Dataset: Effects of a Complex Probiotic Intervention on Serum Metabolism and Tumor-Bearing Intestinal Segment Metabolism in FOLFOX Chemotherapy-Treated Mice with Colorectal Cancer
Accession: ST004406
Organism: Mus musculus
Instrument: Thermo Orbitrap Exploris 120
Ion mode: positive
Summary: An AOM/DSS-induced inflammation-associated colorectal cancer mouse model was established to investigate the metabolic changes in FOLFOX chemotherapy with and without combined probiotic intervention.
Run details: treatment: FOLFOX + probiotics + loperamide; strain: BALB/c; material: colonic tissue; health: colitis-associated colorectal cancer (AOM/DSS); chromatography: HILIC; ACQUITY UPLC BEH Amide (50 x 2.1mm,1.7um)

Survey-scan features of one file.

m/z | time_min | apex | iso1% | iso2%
224.038 | 1.23 | 3.1e5 | - | -
438.379 | 1.23 | 2.6e5 | - | -
200.054 | 1.23 | 2.5e5 | - | -
136.038 | 1.23 | 2.5e5 | - | -
183.101 | 1.23 | 2.4e5 | - | -
348.035 | 1.23 | 2.4e5 | - | -
769.593 | 1.24 | 3.3e5 | - | -
243.944 | 1.26 | 3.0e5 | - | -
137.087 | 1.27 | 1.0e6 | - | -
227.970 | 1.27 | 5.5e5 | - | -
446.399 | 1.28 | 2.3e5 | - | -
137.055 | 1.30 | 1.7e6 | - | -
1194.089 | 1.30 | 1.5e6 | - | -
1198.081 | 1.30 | 7.9e5 | - | -
342.044 | 1.31 | 1.7e6 | - | -
180.032 | 1.31 | 1.7e6 | - | -
181.037 | 1.31 | 1.1e6 | - | -
261.088 | 1.31 | 1.1e6 | - | -
448.050 | 1.31 | 9.8e5 | - | -
718.059 | 1.31 | 8.6e5 | - | -
741.098 | 1.31 | 7.1e5 | - | -
739.100 | 1.31 | 6.6e5 | - | -
735.993 | 1.31 | 6.2e5 | - | -
743.095 | 1.31 | 6.2e5 | - | -
391.053 | 1.31 | 6.0e5 | - | -
660.063 | 1.31 | 5.5e5 | - | -
737.990 | 1.31 | 4.4e5 | - | -
344.041 | 1.31 | 4.3e5 | - | -
78.786 | 1.31 | 4.3e5 | - | -
723.052 | 1.31 | 4.2e5 | - | -
720.019 | 1.31 | 3.8e5 | - | -
450.047 | 1.31 | 3.7e5 | - | -
737.103 | 1.31 | 2.7e5 | - | -
375.144 | 1.32 | 1.3e6 | - | -
183.107 | 1.32 | 1.0e6 | - | -
277.062 | 1.32 | 9.0e5 | - | -
218.113 | 1.32 | 6.4e5 | - | -
258.108 | 1.32 | 6.3e5 | - | -
299.044 | 1.32 | 5.5e5 | - | -
768.590 | 1.32 | 4.7e5 | - | -
394.147 | 1.32 | 3.6e5 | - | -
201.087 | 1.32 | 2.4e5 | - | -
137.024 | 1.32 | 2.4e5 | - | -
279.170 | 1.33 | 2.0e6 | 18 | -
177.000 | 1.33 | 1.4e6 | - | -
482.421 | 1.33 | 1.2e6 | 37 | -
196.983 | 1.33 | 1.1e6 | - | -
724.527 | 1.33 | 1.0e6 | 37 | 20
780.552 | 1.33 | 9.3e5 | - | -
181.009 | 1.33 | 8.8e5 | - | -
240.095 | 1.33 | 7.8e5 | - | -
256.069 | 1.33 | 7.1e5 | - | -
748.527 | 1.33 | 6.7e5 | 46 | -
343.295 | 1.33 | 6.6e5 | 28 | -
756.553 | 1.33 | 6.2e5 | 54 | -
248.124 | 1.33 | 6.2e5 | - | -
504.404 | 1.33 | 6.0e5 | 40 | -
796.525 | 1.33 | 5.8e5 | - | -
143.082 | 1.33 | 5.2e5 | - | -
752.557 | 1.33 | 4.7e5 | 36 | -
212.957 | 1.33 | 4.5e5 | - | -
766.536 | 1.33 | 3.8e5 | - | -
764.522 | 1.33 | 3.5e5 | 49 | -
805.554 | 1.33 | 3.4e5 | - | -
510.355 | 1.33 | 3.3e5 | - | -
353.186 | 1.33 | 3.1e5 | - | -
156.984 | 1.33 | 3.0e5 | - | -
347.008 | 1.33 | 3.0e5 | - | -
774.541 | 1.33 | 2.9e5 | 50 | -
369.160 | 1.33 | 2.9e5 | - | -
270.106 | 1.33 | 2.8e5 | - | -
770.604 | 1.33 | 2.8e5 | - | -
505.037 | 1.33 | 2.7e5 | - | -
241.129 | 1.33 | 2.7e5 | - | -
570.457 | 1.33 | 2.7e5 | 50 | -
415.208 | 1.33 | 2.6e5 | - | -
754.536 | 1.33 | 2.4e5 | - | -
483.046 | 1.33 | 2.3e5 | - | -
792.550 | 1.33 | 2.3e5 | - | -
554.287 | 1.34 | 4.5e5 | 42 | -
225.171 | 1.34 | 3.2e5 | - | -
160.024 | 1.34 | 2.9e5 | - | -
175.999 | 1.34 | 2.7e5 | - | -
552.366 | 1.34 | 2.6e5 | - | -
251.996 | 1.34 | 2.5e5 | - | -
286.080 | 1.34 | 2.4e5 | - | -
799.543 | 1.34 | 2.4e5 | - | -
770.511 | 1.34 | 2.4e5 | 61 | -
531.289 | 1.36 | 3.3e5 | - | -
652.337 | 1.37 | 2.3e6 | 38 | 10
480.404 | 1.37 | 1.2e6 | 33 | -
674.319 | 1.37 | 6.5e5 | 32 | -
554.255 | 1.37 | 6.0e5 | - | -
750.542 | 1.37 | 5.9e5 | 46 | -
538.280 | 1.37 | 4.9e5 | 43 | -
561.357 | 1.37 | 4.7e5 | - | -
690.293 | 1.37 | 2.7e5 | - | -
498.288 | 1.37 | 2.7e5 | - | -
533.325 | 1.38 | 2.4e6 | 31 | -
516.299 | 1.38 | 5.1e5 | 42 | -
832.583 | 1.38 | 5.0e5 | 59 | -
480.277 | 1.38 | 4.1e5 | - | -
830.566 | 1.38 | 2.7e5 | - | -
340.223 | 1.38 | 2.4e5 | - | -
821.528 | 1.38 | 2.3e5 | - | -
258.145 | 1.39 | 3.0e6 | 13 | -
456.405 | 1.39 | 2.5e6 | 31 | 5
530.287 | 1.39 | 1.2e6 | - | -
440.373 | 1.39 | 5.9e5 | 31 | -
170.092 | 1.39 | 3.3e5 | - | -
330.111 | 1.39 | 2.9e5 | - | -
848.556 | 1.39 | 2.7e5 | - | -
476.373 | 1.40 | 1.8e6 | 36 | -
296.100 | 1.40 | 1.1e6 | 13 | -
120.055 | 1.40 | 8.6e5 | - | -
128.143 | 1.40 | 7.1e5 | - | -
280.127 | 1.40 | 6.9e5 | - | -
227.139 | 1.40 | 3.9e5 | - | -
162.058 | 1.40 | 3.7e5 | - | -
563.265 | 1.40 | 2.3e5 | - | -
531.312 | 1.40 | 2.3e5 | - | -
472.342 | 1.41 | 1.1e6 | 31 | -
291.049 | 1.41 | 1.1e6 | 12 | -
508.303 | 1.41 | 5.9e5 | 29 | -
478.389 | 1.41 | 5.7e5 | 35 | -
804.551 | 1.41 | 5.7e5 | - | -
275.075 | 1.41 | 5.7e5 | - | -
302.088 | 1.41 | 5.3e5 | - | -
820.525 | 1.41 | 5.2e5 | - | -
297.126 | 1.41 | 3.4e5 | - | -
474.358 | 1.41 | 3.1e5 | 36 | -
824.556 | 1.41 | 3.0e5 | - | -
226.082 | 1.42 | 1.3e6 | 12 | -
257.124 | 1.42 | 5.7e5 | - | -
90.091 | 1.42 | 4.3e5 | - | -
362.121 | 1.42 | 3.3e5 | - | -
264.038 | 1.42 | 2.9e5 | - | -
248.064 | 1.42 | 2.7e5 | - | -
87.055 | 1.43 | 6.9e5 | - | -
140.118 | 1.43 | 5.0e5 | - | -
127.123 | 1.43 | 4.6e5 | - | -
223.094 | 1.43 | 3.1e5 | - | -
482.324 | 1.44 | 3.0e5 | - | -
334.100 | 1.46 | 1.1e6 | - | -
317.189 | 1.46 | 7.2e5 | 24 | -
156.040 | 1.46 | 4.1e5 | - | -
236.018 | 1.46 | 3.5e5 | - | -
289.150 | 1.46 | 2.6e5 | - | -
454.273 | 1.46 | 2.5e5 | - | -
622.408 | 1.46 | 2.4e5 | 48 | -
452.373 | 1.47 | 3.2e6 | 30 | -
450.359 | 1.47 | 1.4e6 | 30 | -
110.071 | 1.47 | 5.3e5 | - | -
798.539 | 1.47 | 4.8e5 | - | -
264.053 | 1.47 | 4.8e5 | - | -
781.555 | 1.47 | 4.5e5 | - | -
442.389 | 1.47 | 4.5e5 | - | -
369.116 | 1.47 | 4.4e5 | - | -
353.143 | 1.47 | 3.4e5 | - | -
220.044 | 1.47 | 3.1e5 | - | -
190.050 | 1.47 | 2.7e5 | - | -
797.528 | 1.47 | 2.5e5 | - | -
438.358 | 1.47 | 2.3e5 | - | -
162.066 | 1.48 | 1.1e6 | - | -
470.326 | 1.48 | 3.5e5 | - | -
306.965 | 1.48 | 3.1e5 | - | -
113.046 | 1.48 | 3.0e5 | - | -
80.948 | 1.48 | 2.8e5 | - | -
331.161 | 1.48 | 2.7e5 | - | -
244.079 | 1.48 | 2.6e5 | - | -
361.991 | 1.48 | 2.3e5 | - | -
365.134 | 1.49 | 3.5e5 | - | -
75.055 | 1.49 | 2.5e5 | - | -
96.922 | 1.50 | 3.9e5 | - | -
105.066 | 1.50 | 3.3e5 | - | -
112.896 | 1.50 | 3.0e5 | - | -
538.350 | 1.51 | 4.2e5 | - | -
388.226 | 1.51 | 3.5e5 | - | -
164.057 | 1.52 | 1.0e6 | - | -
97.040 | 1.53 | 3.4e5 | - | -
414.357 | 1.54 | 2.1e6 | 27 | -
171.028 | 1.54 | 1.3e6 | - | -
271.092 | 1.54 | 1.1e6 | - | -
265.154 | 1.54 | 9.7e5 | 17 | -
533.325 | 1.54 | 5.4e5 | 30 | -
412.342 | 1.54 | 4.7e5 | 34 | -
90.066 | 1.54 | 4.2e5 | - | -
421.247 | 1.54 | 3.2e5 | - | -
99.055 | 1.56 | 4.7e5 | - | -
201.937 | 1.56 | 3.4e5 | - | -
185.963 | 1.56 | 3.3e5 | - | -
81.045 | 1.56 | 2.8e5 | - | -
143.995 | 1.56 | 2.8e5 | - | -
376.189 | 1.56 | 2.4e5 | - | -
141.999 | 1.57 | 2.2e6 | - | -
446.326 | 1.57 | 4.1e5 | 30 | -
123.988 | 1.57 | 2.8e5 | - | -
336.101 | 1.58 | 1.3e6 | 16 | -
263.142 | 1.58 | 1.1e6 | 15 | -
807.636 | 1.59 | 8.0e5 | 52 | -
